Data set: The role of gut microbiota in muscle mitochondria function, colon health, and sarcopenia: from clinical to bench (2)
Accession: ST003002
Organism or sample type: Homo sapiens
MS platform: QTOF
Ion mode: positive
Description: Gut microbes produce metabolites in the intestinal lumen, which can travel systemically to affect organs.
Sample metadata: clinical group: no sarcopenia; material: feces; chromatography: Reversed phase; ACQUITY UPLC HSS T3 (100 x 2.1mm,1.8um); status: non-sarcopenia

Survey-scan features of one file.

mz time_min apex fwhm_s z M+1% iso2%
349.1 2.62 3.5e2 2 - - -
173.0 2.63 3.3e2 7 - - -
210.1 2.64 9.9e2 3 - - -
177.0 2.64 2.6e2 4 - - -
136.1 2.65 1.4e3 15 - - -
162.6 2.65 9.3e2 4 - - -
189.1 2.65 8.3e2 5 - - -
280.1 2.65 7.5e2 3 - - -
214.1 2.65 5.4e2 3 - - -
350.1 2.65 3.6e2 6 - - -
182.1 2.65 3.2e2 3 - - -
437.1 2.66 7.7e2 3 - - -
133.0 2.66 3.9e2 5 - - -
119.1 2.66 3.4e2 6 - - -
155.1 2.66 1.1e3 4 - - -
416.2 2.66 1.1e3 3 - - -
89.1 2.66 4.9e2 2 - - -
205.1 2.66 4.8e2 2 - - -
135.1 2.66 2.8e2 5 - - -
380.1 2.67 4.1e2 2 - - -
127.0 2.67 3.6e2 8 - - -
243.1 2.70 9.3e2 5 - - -
295.2 2.70 6.4e2 4 - - -
113.1 2.70 5.2e2 24 - - -
181.1 2.70 4.0e2 20 - - -
207.1 2.70 3.8e2 3 - - -
141.0 2.71 5.2e2 34 - - -
145.1 2.71 1.9e3 3 - - -
86.1 2.71 1.4e3 3 - - -
128.1 2.71 7.2e2 2 - - -
91.0 2.71 4.2e2 11 - - -
141.1 2.71 3.8e2 4 - - -
154.0 2.71 2.8e2 3 - - -
215.1 2.72 6.0e2 7 - - -
85.0 2.72 3.3e2 9 - - -
167.1 2.73 5.4e2 15 - - -
179.1 2.73 4.3e2 6 - - -
377.2 2.73 3.8e2 5 - - -
444.2 2.74 1.3e3 2 - - -
449.2 2.74 5.8e2 2 - - -
260.1 2.74 4.4e2 2 - - -
446.3 2.74 3.5e2 3 - - -
529.2 2.75 7.1e2 3 - - -
265.2 2.75 3.6e2 3 - - -
244.1 2.75 3.3e2 2 - - -
188.1 2.76 3.3e2 2 - - -
245.2 2.76 1.5e3 3 - - -
120.1 2.76 4.5e2 4 - - -
116.1 2.76 4.2e2 4 - - -
180.1 2.76 4.0e2 2 - - -
197.1 2.76 4.0e2 31 - - -
126.0 2.76 3.2e2 3 - - -
268.1 2.77 4.9e2 3 - - -
269.1 2.77 3.5e2 11 - - -
169.1 2.78 8.3e2 23 - - -
151.1 2.78 7.5e2 27 - - -
141.1 2.78 5.1e2 3 - - -
155.1 2.78 3.5e2 8 - - -
259.2 2.79 9.1e2 3 - - -
156.1 2.79 8.4e2 5 - - -
221.0 2.79 6.6e2 2 - - -
165.1 2.79 6.2e2 4 - - -
109.1 2.79 5.9e2 11 - - -
167.1 2.79 5.7e2 2 - - -
137.1 2.79 5.4e2 13 - - -
251.1 2.79 5.2e2 24 - - -
278.0 2.79 5.0e2 2 - - -
127.1 2.79 4.9e2 11 - - -
267.1 2.79 4.3e2 8 - - -
183.1 2.79 3.9e2 13 - - -
71.0 2.79 3.5e2 9 - - -
79.1 2.79 3.3e2 10 - - -
303.1 2.79 3.2e2 4 - - -
241.1 2.79 3.2e2 4 - - -
130.1 2.79 3.1e2 13 - - -
211.1 2.80 8.2e2 26 - - -
213.1 2.80 7.8e2 28 - - -
253.1 2.80 7.7e2 24 - - -
81.0 2.80 6.7e2 17 - - -
144.1 2.80 4.5e2 2 - - -
139.1 2.80 4.2e2 12 - - -
93.1 2.80 4.1e2 13 - - -
136.1 2.81 1.5e3 13 - - -
389.2 2.81 6.8e2 2 - - -
573.3 2.81 5.4e2 2 - - -
367.2 2.81 4.4e2 2 - - -
153.1 2.81 9.9e2 11 - - -
156.1 2.81 8.3e2 12 - - -
174.1 2.81 7.0e2 17 - - -
310.1 2.81 5.1e2 3 - - -
318.2 2.81 4.3e2 2 - - -
87.0 2.81 4.3e2 45 - - -
235.1 2.81 2.9e2 4 - - -
229.1 2.81 2.7e2 3 - - -
287.1 2.81 2.6e2 2 - - -
380.1 2.82 7.7e2 6 - - -
209.1 2.82 7.0e2 21 - - -
597.2 2.82 6.6e2 4 - - -
402.1 2.82 6.1e2 5 - - -
141.1 2.82 5.7e2 4 - - -
252.1 2.82 3.2e2 2 - - -
214.1 2.83 1.1e3 3 - - -
146.1 2.83 1.1e3 4 - - -
435.2 2.83 8.5e2 3 - - -
182.1 2.83 4.9e2 2 - - -
159.0 2.84 1.8e3 2 - - -
245.2 2.84 1.2e3 4 - - -
221.1 2.84 7.9e2 4 - - -
86.1 2.84 7.5e2 10 - - -
238.1 2.84 6.8e2 4 - - -
167.1 2.84 6.1e2 4 - - -
302.2 2.84 5.1e2 3 - - -
314.2 2.84 4.3e2 2 - - -
227.1 2.85 5.7e2 6 - - -
239.1 2.85 5.7e2 4 - - -
265.1 2.85 4.1e2 15 - - -
172.0 2.85 3.8e2 4 - - -
408.2 2.85 3.6e2 2 - - -
363.2 2.86 1.4e3 3 - - -
358.2 2.86 1.2e3 3 - - -
295.1 2.86 4.6e2 8 - - -
315.1 2.86 4.1e2 6 - - -
247.1 2.86 3.5e2 3 - - -
143.0 2.86 9.8e2 22 - - -
221.2 2.86 9.5e2 3 - - -
212.1 2.86 6.6e2 2 - - -
197.1 2.86 5.6e2 5 - - -
188.1 2.86 4.5e2 9 - - -
283.1 2.86 3.8e2 5 - - -
159.0 2.87 2.0e3 7 - - -
244.1 2.87 8.0e2 3 - - -
247.1 2.87 6.8e2 3 - - -
311.1 2.87 6.6e2 4 - - -
199.2 2.87 4.5e2 2 - - -
127.1 2.87 3.3e2 3 - - -
89.1 2.88 4.0e2 2 - - -
179.1 2.88 3.1e2 4 - - -
141.1 2.89 3.8e2 2 - - -
119.1 2.89 3.3e2 5 - - -
281.1 2.90 2.8e2 2 - - -
296.1 2.90 7.1e2 2 - - -
111.1 2.90 4.1e2 12 - - -
251.1 2.90 4.0e2 8 - - -
137.0 2.90 3.0e2 16 - - -
303.1 2.91 1.5e3 4 1 21 -
234.1 2.92 1.7e3 3 - - -
331.2 2.92 1.2e3 3 - - -
256.1 2.92 9.9e2 3 - - -
167.1 2.92 8.5e2 5 - - -
541.3 2.92 7.3e2 3 - - -
141.1 2.92 4.9e2 2 - - -
207.1 2.92 4.3e2 5 - - -
127.0 2.92 4.0e2 4 - - -
217.1 2.93 6.4e2 4 - - -
197.1 2.93 5.4e2 2 - - -
113.0 2.93 4.1e2 7 - - -
94.0 2.93 3.8e2 28 - - -
71.0 2.93 2.8e2 3 - - -
155.1 2.94 1.3e3 4 - - -
479.2 2.94 8.6e2 7 - - -
95.0 2.94 8.3e2 44 - - -
430.2 2.94 7.3e2 2 - - -
444.2 2.95 1.3e3 3 1 28 -
239.1 2.95 7.6e2 3 - - -
554.3 2.95 6.4e2 3 - - -
211.2 2.95 4.9e2 2 - - -
255.1 2.95 4.4e2 23 - - -
155.1 2.95 3.7e2 6 - - -
79.1 2.95 3.6e2 6 - - -
277.7 2.95 7.3e2 3 - - -
141.1 2.95 5.2e2 6 - - -
109.1 2.95 4.9e2 12 - - -
269.1 2.95 4.5e2 5 - - -
243.1 2.95 4.1e2 8 - - -
316.1 2.95 3.6e2 4 - - -
85.0 2.95 3.5e2 11 - - -
263.0 2.95 2.8e2 10 - - -
266.2 2.96 1.5e3 3 - - -
153.1 2.96 9.3e2 4 - - -
81.1 2.96 5.5e2 42 - - -
72.1 2.96 3.4e2 10 - - -
191.0 2.96 3.2e2 4 - - -
396.2 2.97 8.8e2 3 - - -
267.1 2.97 7.4e2 11 - - -
211.1 2.97 5.8e2 6 - - -
165.1 2.97 5.5e2 14 - - -
227.1 2.97 5.2e2 15 - - -
215.1 2.97 3.2e2 3 - - -
253.1 2.97 3.0e2 4 - - -
265.1 2.98 7.0e2 5 - - -
113.1 2.98 5.4e2 3 - - -
105.0 2.98 4.5e2 77 - - -
97.1 2.98 3.6e2 21 - - -
123.1 2.98 2.7e2 2 - - -
245.2 2.99 1.4e3 3 - - -
225.1 2.99 7.7e2 11 - - -
183.1 2.99 5.7e2 14 - - -
207.1 2.99 5.6e2 13 - - -
309.1 2.99 3.4e2 3 - - -
249.1 2.99 3.0e2 6 - - -
